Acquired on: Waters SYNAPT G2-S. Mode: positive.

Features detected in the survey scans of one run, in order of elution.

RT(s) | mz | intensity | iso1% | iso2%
1169 | 207.029 | 2.8e2 | - | -
1169 | 334.131 | 2.5e2 | - | -
1170 | 258.961 | 3.5e2 | - | -
1170 | 312.357 | 3.4e2 | - | -
1170 | 726.216 | 2.5e2 | - | -
1170 | 663.440 | 2.3e2 | - | -
1171 | 402.403 | 5.4e2 | - | -
1171 | 141.003 | 3.2e2 | - | -
1171 | 500.468 | 2.3e2 | - | -
1172 | 214.250 | 2.3e2 | - | -
1173 | 368.419 | 2.8e2 | - | -
1173 | 398.969 | 2.6e2 | - | -
1174 | 142.974 | 3.0e2 | - | -
1174 | 543.560 | 2.7e2 | - | -
1175 | 357.062 | 3.0e2 | - | -
1175 | 180.976 | 2.8e2 | - | -
1175 | 836.239 | 2.7e2 | - | -
1175 | 692.593 | 2.3e2 | - | -
1176 | 104.991 | 3.2e2 | - | -
1176 | 374.373 | 2.8e2 | - | -
1176 | 158.994 | 2.4e2 | - | -
1177 | 496.948 | 4.8e2 | - | -
1177 | 158.976 | 4.4e2 | - | -
1177 | 542.556 | 3.8e2 | - | -
1177 | 258.955 | 3.2e2 | - | -
1177 | 531.521 | 2.9e2 | - | -
1179 | 265.111 | 4.4e2 | - | -
1179 | 241.985 | 3.6e2 | - | -
1179 | 403.407 | 3.1e2 | - | -
1179 | 278.950 | 2.5e2 | - | -
1179 | 556.431 | 2.2e2 | - | -
1180 | 259.934 | 2.2e2 | - | -
1181 | 786.217 | 2.4e2 | - | -
1182 | 356.064 | 5.1e2 | - | -
1182 | 269.012 | 2.6e2 | - | -
1183 | 422.466 | 3.9e2 | - | -
1183 | 283.044 | 2.6e2 | - | -
1183 | 489.311 | 2.3e2 | - | -
1183 | 230.135 | 2.1e2 | - | -
1184 | 329.028 | 4.4e2 | - | -
1184 | 258.278 | 3.5e2 | - | -
1184 | 321.127 | 2.5e2 | - | -
1184 | 452.913 | 2.4e2 | - | -
1184 | 365.150 | 2.1e2 | - | -
1185 | 418.233 | 3.8e2 | - | -
1185 | 708.112 | 3.1e2 | - | -
1185 | 394.434 | 3.0e2 | - | -
1186 | 472.443 | 3.7e2 | - | -
1186 | 531.529 | 2.3e2 | - | -
1187 | 253.223 | 2.9e2 | - | -
1187 | 400.978 | 2.5e2 | - | -
1187 | 398.967 | 2.4e2 | - | -
1187 | 194.075 | 2.2e2 | - | -
1188 | 376.350 | 3.8e2 | - | -
1188 | 282.046 | 3.0e2 | - | -
1188 | 539.154 | 2.9e2 | - | -
1188 | 269.017 | 2.3e2 | - | -
1188 | 659.466 | 2.2e2 | - | -
1188 | 631.105 | 2.1e2 | - | -
1189 | 202.966 | 3.2e2 | - | -
1189 | 681.558 | 2.3e2 | - | -
1190 | 180.099 | 2.6e2 | - | -
1190 | 709.119 | 2.5e2 | - | -
1190 | 344.978 | 2.4e2 | - | -
1191 | 522.589 | 4.1e2 | - | -
1191 | 488.502 | 3.8e2 | - | -
1191 | 418.238 | 3.1e2 | - | -
1191 | 409.175 | 3.0e2 | - | -
1191 | 305.033 | 2.7e2 | - | -
1191 | 115.955 | 2.6e2 | - | -
1191 | 417.027 | 2.3e2 | - | -
1191 | 725.220 | 2.3e2 | - | -
1191 | 343.988 | 2.2e2 | - | -
1192 | 837.224 | 4.2e2 | - | -
1192 | 402.089 | 3.0e2 | - | -
1192 | 552.624 | 2.7e2 | - | -
1192 | 261.127 | 2.2e2 | - | -
1193 | 320.957 | 4.5e2 | - | -
1195 | 345.002 | 4.7e2 | - | -
1195 | 666.579 | 3.1e2 | - | -
1197 | 202.964 | 4.2e2 | - | -
1197 | 262.978 | 4.0e2 | - | -
1197 | 360.331 | 2.8e2 | - | -
1197 | 375.092 | 2.6e2 | - | -
1198 | 240.230 | 4.3e2 | - | -
1198 | 143.029 | 4.0e2 | - | -
1199 | 255.976 | 2.3e2 | - | -
1200 | 763.206 | 4.9e2 | - | -
1200 | 614.174 | 4.3e2 | - | -
1200 | 242.981 | 3.7e2 | - | -
1200 | 681.566 | 3.7e2 | - | -
1200 | 631.107 | 2.9e2 | - | -
1200 | 376.352 | 2.8e2 | - | -
1202 | 837.231 | 3.4e2 | - | -
1202 | 346.126 | 2.4e2 | - | -
1203 | 144.100 | 4.5e2 | - | -
1203 | 401.212 | 4.5e2 | - | -
1203 | 217.101 | 4.1e2 | - | -
1203 | 436.937 | 3.5e2 | - | -
1203 | 783.130 | 2.7e2 | - | -
1204 | 780.150 | 5.0e2 | - | -
1204 | 209.151 | 3.0e2 | - | -
1204 | 709.117 | 2.4e2 | - | -
1205 | 782.144 | 4.3e2 | - | -
1205 | 405.013 | 3.8e2 | - | -
1205 | 837.218 | 3.3e2 | - | -
1205 | 277.100 | 2.9e2 | - | -
1206 | 570.588 | 5.5e2 | - | -
1206 | 304.986 | 3.5e2 | - | -
1206 | 375.095 | 2.6e2 | - | -
1207 | 408.356 | 3.7e2 | - | -
1207 | 659.471 | 2.4e2 | - | -
1207 | 139.121 | 2.3e2 | - | -
1207 | 284.992 | 2.3e2 | - | -
1207 | 360.385 | 2.2e2 | - | -
1208 | 142.975 | 3.0e2 | - | -
1208 | 141.003 | 2.5e2 | - | -
1208 | 342.012 | 2.3e2 | - | -
1209 | 363.366 | 4.6e2 | - | -
1209 | 422.465 | 4.6e2 | - | -
1209 | 180.100 | 2.1e2 | - | -
1211 | 666.572 | 4.1e2 | 62 | -
1211 | 614.164 | 3.5e2 | - | -
1211 | 306.302 | 3.0e2 | - | -
1211 | 416.033 | 2.8e2 | - | -
1211 | 512.405 | 2.5e2 | - | -
1211 | 375.090 | 2.4e2 | - | -
1212 | 101.948 | 5.0e2 | - | -
1212 | 472.444 | 4.8e2 | - | -
1212 | 259.934 | 3.0e2 | - | -
1213 | 269.296 | 5.1e2 | - | -
1213 | 240.229 | 2.9e2 | - | -
1213 | 402.094 | 2.9e2 | - | -
1213 | 326.961 | 2.8e2 | - | -
1213 | 782.126 | 2.5e2 | - | -
1213 | 708.131 | 2.3e2 | - | -
1214 | 230.137 | 3.1e2 | - | -
1214 | 329.033 | 2.7e2 | - | -
1214 | 785.219 | 2.4e2 | - | -
1214 | 155.068 | 2.3e2 | - | -
1215 | 502.488 | 3.0e2 | - | -
1215 | 116.984 | 2.8e2 | - | -
1215 | 242.279 | 2.1e2 | - | -
1216 | 307.048 | 5.5e2 | - | -
1216 | 346.342 | 4.2e2 | - | -
1217 | 631.101 | 3.5e2 | - | -
1217 | 282.087 | 3.0e2 | - | -
1217 | 305.036 | 2.9e2 | - | -
1217 | 231.063 | 2.8e2 | - | -
1217 | 294.170 | 2.5e2 | - | -
1218 | 209.170 | 2.8e2 | - | -
1218 | 376.924 | 2.7e2 | - | -
1218 | 171.146 | 2.6e2 | - | -
1218 | 332.301 | 2.5e2 | - | -
1219 | 392.240 | 5.3e2 | - | -
1219 | 416.027 | 2.6e2 | - | -
1219 | 133.084 | 2.6e2 | - | -
1219 | 519.131 | 2.5e2 | 47 | -
1219 | 331.055 | 2.3e2 | - | -
1219 | 489.312 | 2.2e2 | - | -
1220 | 689.192 | 3.5e2 | - | -
1220 | 315.081 | 2.6e2 | - | -
1220 | 591.379 | 2.3e2 | - | -
1221 | 366.403 | 4.7e2 | - | -
1221 | 158.976 | 3.3e2 | - | -
1221 | 637.293 | 2.7e2 | - | -
1221 | 332.295 | 2.2e2 | - | -
1222 | 111.090 | 4.6e2 | - | -
1222 | 326.959 | 4.0e2 | - | -
1222 | 488.500 | 3.6e2 | - | -
1222 | 726.217 | 2.8e2 | - | -
1222 | 411.135 | 2.4e2 | - | -
1223 | 593.431 | 2.4e2 | - | -
1223 | 100.970 | 2.3e2 | - | -
1224 | 375.090 | 3.8e2 | - | -
1224 | 344.995 | 2.5e2 | - | -
1225 | 440.170 | 3.1e2 | - | -
1225 | 214.251 | 2.2e2 | - | -
1227 | 460.471 | 5.2e2 | - | -
1227 | 529.508 | 3.3e2 | - | -
1228 | 257.965 | 5.2e2 | - | -
1228 | 570.583 | 5.0e2 | - | -
1228 | 242.280 | 3.1e2 | - | -
1228 | 258.955 | 2.3e2 | - | -
1229 | 663.445 | 2.5e2 | - | -
1229 | 523.590 | 2.3e2 | - | -
1229 | 400.978 | 2.1e2 | - | -
1230 | 102.967 | 5.3e2 | - | -
1230 | 708.118 | 3.6e2 | 58 | -
1230 | 666.568 | 2.6e2 | - | -
1230 | 373.181 | 2.6e2 | - | -
1231 | 394.432 | 2.7e2 | - | -
1231 | 681.483 | 2.2e2 | - | -
1231 | 284.988 | 2.2e2 | - | -
1232 | 360.952 | 2.8e2 | - | -
1232 | 502.492 | 2.8e2 | - | -
1232 | 329.031 | 2.7e2 | - | -
1232 | 115.956 | 2.4e2 | - | -
1233 | 418.237 | 4.0e2 | - | -
1233 | 240.229 | 3.4e2 | - | -
1233 | 488.506 | 3.0e2 | - | -
1233 | 539.157 | 2.9e2 | - | -
1233 | 312.357 | 2.9e2 | - | -
1233 | 141.003 | 2.6e2 | - | -
1234 | 500.473 | 4.2e2 | - | -
1234 | 709.122 | 3.0e2 | - | -
1234 | 786.219 | 2.4e2 | - | -
1235 | 345.002 | 3.5e2 | - | -
1235 | 659.471 | 2.8e2 | - | -
1235 | 436.938 | 2.8e2 | - | -
1237 | 632.107 | 3.3e2 | - | -
1237 | 282.049 | 2.8e2 | - | -
1237 | 230.136 | 2.4e2 | - | -
1239 | 402.406 | 4.9e2 | - | -
1239 | 295.124 | 3.1e2 | - | -
1239 | 360.332 | 2.3e2 | - | -
1239 | 709.113 | 2.2e2 | - | -
1239 | 401.260 | 2.2e2 | - | -
1240 | 266.995 | 2.6e2 | - | -
1241 | 241.983 | 3.3e2 | - | -
1241 | 374.373 | 2.2e2 | - | -
1242 | 194.149 | 3.6e2 | - | -
1243 | 402.090 | 4.4e2 | - | -
1243 | 335.336 | 4.1e2 | - | -
1243 | 334.130 | 2.5e2 | - | -
1243 | 344.981 | 2.3e2 | - | -
1244 | 258.275 | 5.2e2 | - | -
1244 | 375.088 | 3.8e2 | - | -
1244 | 416.031 | 3.2e2 | - | -
1244 | 838.220 | 2.2e2 | - | -
1246 | 321.126 | 2.9e2 | - | -
1246 | 352.122 | 2.3e2 | - | -
1246 | 327.374 | 2.2e2 | - | -
1247 | 503.098 | 3.8e2 | - | -
1247 | 304.982 | 2.6e2 | - | -
1247 | 209.169 | 2.5e2 | - | -
1247 | 169.964 | 2.5e2 | - | -
1248 | 801.221 | 4.0e2 | - | -
1248 | 783.135 | 3.2e2 | - | -
1249 | 332.299 | 2.3e2 | - | -
1249 | 403.406 | 2.2e2 | - | -
1251 | 389.391 | 5.5e2 | - | -
1251 | 570.592 | 4.5e2 | - | -
1251 | 614.163 | 2.3e2 | - | -
1251 | 764.203 | 2.1e2 | - | -
1252 | 294.924 | 2.4e2 | - | -
1253 | 376.925 | 2.8e2 | - | -
1255 | 102.967 | 4.5e2 | - | -
1255 | 631.101 | 3.6e2 | - | -
1255 | 230.137 | 3.3e2 | - | -
1255 | 472.441 | 3.1e2 | - | -
1255 | 143.028 | 2.2e2 | - | -
1257 | 763.201 | 4.9e2 | - | -
1257 | 346.341 | 3.3e2 | - | -
1257 | 365.151 | 2.6e2 | - | -
1257 | 253.224 | 2.3e2 | - | -
1257 | 681.488 | 2.2e2 | - | -
1258 | 360.953 | 3.3e2 | - | -
1258 | 282.048 | 3.1e2 | - | -
1258 | 214.250 | 2.1e2 | - | -
1258 | 305.032 | 2.1e2 | - | -
1259 | 681.566 | 3.4e2 | 61 | -
1259 | 182.078 | 3.4e2 | - | -
1259 | 637.456 | 2.2e2 | - | -
1259 | 359.118 | 2.2e2 | - | -
1259 | 311.161 | 2.2e2 | - | -
1260 | 226.177 | 4.8e2 | - | -
1260 | 242.981 | 3.3e2 | - | -
1260 | 837.232 | 3.0e2 | - | -
1260 | 260.952 | 2.9e2 | - | -
1260 | 275.100 | 2.8e2 | - | -
1260 | 307.060 | 2.7e2 | - | -
1260 | 709.120 | 2.1e2 | - | -
1261 | 331.053 | 3.1e2 | - | -
1261 | 430.433 | 2.6e2 | - | -
1261 | 615.446 | 2.1e2 | - | -
1263 | 352.207 | 2.4e2 | - | -
1263 | 374.372 | 2.3e2 | - | -
1264 | 440.169 | 2.4e2 | - | -
1265 | 348.320 | 3.9e2 | - | -
1265 | 357.062 | 2.6e2 | - | -
1265 | 725.216 | 2.5e2 | - | -
1265 | 519.129 | 2.4e2 | 54 | -
1265 | 363.363 | 2.1e2 | - | -
1266 | 400.977 | 2.7e2 | - | -
1266 | 522.593 | 2.6e2 | - | -
1266 | 417.028 | 2.2e2 | - | -
1267 | 802.228 | 5.0e2 | - | -
1267 | 170.127 | 3.9e2 | - | -
1267 | 472.444 | 3.4e2 | - | -
1267 | 180.976 | 2.1e2 | - | -
1268 | 837.222 | 4.1e2 | - | -
1268 | 312.356 | 3.6e2 | - | -
1268 | 708.127 | 3.0e2 | - | -
1268 | 368.417 | 3.0e2 | - | -
1268 | 217.101 | 2.8e2 | - | -
1268 | 232.917 | 2.8e2 | - | -
1268 | 282.089 | 2.3e2 | - | -
1269 | 803.241 | 3.5e2 | - | -
1269 | 253.224 | 2.6e2 | - | -
1269 | 277.100 | 2.4e2 | - | -
1269 | 375.208 | 2.3e2 | - | -
1269 | 194.076 | 2.2e2 | - | -
1269 | 231.061 | 2.2e2 | - | -
1269 | 160.899 | 2.2e2 | - | -
1270 | 803.229 | 4.6e2 | - | -
1270 | 139.121 | 2.7e2 | - | -
1270 | 352.119 | 2.7e2 | - | -
1270 | 663.443 | 2.6e2 | - | -
1270 | 191.052 | 2.3e2 | - | -
1270 | 792.659 | 2.1e2 | - | -
1271 | 345.000 | 4.4e2 | - | -
1271 | 375.091 | 4.2e2 | - | -
1271 | 706.112 | 3.9e2 | - | -
1271 | 295.125 | 3.5e2 | - | -
1271 | 332.977 | 2.3e2 | - | -
1271 | 343.986 | 2.2e2 | - | -
1272 | 708.115 | 3.9e2 | 43 | -
1272 | 570.591 | 3.7e2 | - | -
1272 | 452.911 | 2.3e2 | - | -
1273 | 329.028 | 4.0e2 | - | -
1273 | 543.560 | 2.4e2 | - | -
1274 | 502.490 | 3.3e2 | - | -
1274 | 537.166 | 3.3e2 | - | -
1274 | 192.135 | 2.4e2 | - | -
1276 | 342.012 | 3.1e2 | - | -
1276 | 245.013 | 3.1e2 | - | -
1276 | 257.959 | 2.4e2 | - | -
1276 | 158.994 | 2.2e2 | - | -
1277 | 542.557 | 3.2e2 | - | -
1277 | 529.508 | 2.9e2 | - | -
1278 | 838.224 | 2.2e2 | - | -
1279 | 474.459 | 3.5e2 | - | -
1279 | 763.198 | 3.1e2 | - | -
1279 | 350.103 | 3.0e2 | - | -
1279 | 708.114 | 2.9e2 | - | -
1279 | 689.198 | 2.3e2 | - | -
1279 | 185.078 | 2.2e2 | - | -
1280 | 327.376 | 3.0e2 | - | -
1281 | 221.082 | 2.6e2 | - | -
1281 | 277.101 | 2.3e2 | - | -
1282 | 389.394 | 2.5e2 | - | -
1282 | 208.094 | 2.3e2 | - | -
1282 | 424.195 | 2.1e2 | - | -
1283 | 502.484 | 2.5e2 | - | -
1283 | 283.044 | 2.4e2 | - | -
1283 | 489.310 | 2.3e2 | - | -
1284 | 708.120 | 4.0e2 | - | -
1285 | 409.176 | 3.0e2 | - | -
1285 | 785.220 | 2.7e2 | - | -
1285 | 286.306 | 2.4e2 | - | -
1285 | 191.052 | 2.2e2 | - | -
1286 | 504.101 | 2.3e2 | - | -
1286 | 142.974 | 2.1e2 | - | -
1287 | 278.100 | 2.4e2 | - | -
1287 | 709.115 | 2.2e2 | - | -
1287 | 284.991 | 2.1e2 | - | -
1288 | 170.126 | 2.8e2 | - | -
1288 | 332.302 | 2.7e2 | - | -
1288 | 666.569 | 2.6e2 | - | -
1289 | 332.349 | 3.5e2 | - | -
1289 | 269.015 | 3.5e2 | - | -
1289 | 681.564 | 2.9e2 | - | -
1289 | 134.940 | 2.6e2 | - | -
1290 | 217.103 | 3.2e2 | - | -
1290 | 199.177 | 2.2e2 | - | -
1292 | 169.131 | 5.5e2 | - | -
1292 | 422.465 | 4.6e2 | - | -
1292 | 502.490 | 3.0e2 | - | -
1292 | 329.034 | 2.5e2 | - | -
1292 | 359.118 | 2.5e2 | - | -
1292 | 635.400 | 2.1e2 | - | -
1293 | 376.352 | 3.7e2 | - | -
1293 | 552.627 | 3.5e2 | - | -
1293 | 360.327 | 2.6e2 | - | -
1293 | 143.030 | 2.2e2 | - | -
1294 | 529.512 | 3.2e2 | - | -
1294 | 691.589 | 2.7e2 | - | -
1294 | 375.209 | 2.4e2 | - | -
1296 | 763.217 | 3.0e2 | - | -
1297 | 209.169 | 2.7e2 | - | -
1297 | 116.984 | 2.2e2 | - | -
1297 | 633.102 | 2.1e2 | - | -
1298 | 403.406 | 2.5e2 | - | -
1298 | 365.152 | 2.4e2 | - | -
1299 | 416.028 | 2.5e2 | - | -
1299 | 207.029 | 2.5e2 | - | -
1299 | 637.292 | 2.5e2 | - | -
1299 | 283.043 | 2.2e2 | - | -
1300 | 707.126 | 4.4e2 | - | -
1300 | 331.053 | 2.8e2 | - | -
1300 | 519.129 | 2.6e2 | - | -
1300 | 352.122 | 2.2e2 | - | -
1301 | 332.303 | 3.2e2 | - | -
1301 | 129.100 | 2.9e2 | - | -
1302 | 614.164 | 2.6e2 | - | -
1302 | 335.338 | 2.5e2 | - | -
1302 | 253.225 | 2.4e2 | - | -
1302 | 368.417 | 2.2e2 | - | -
1302 | 180.100 | 2.1e2 | - | -
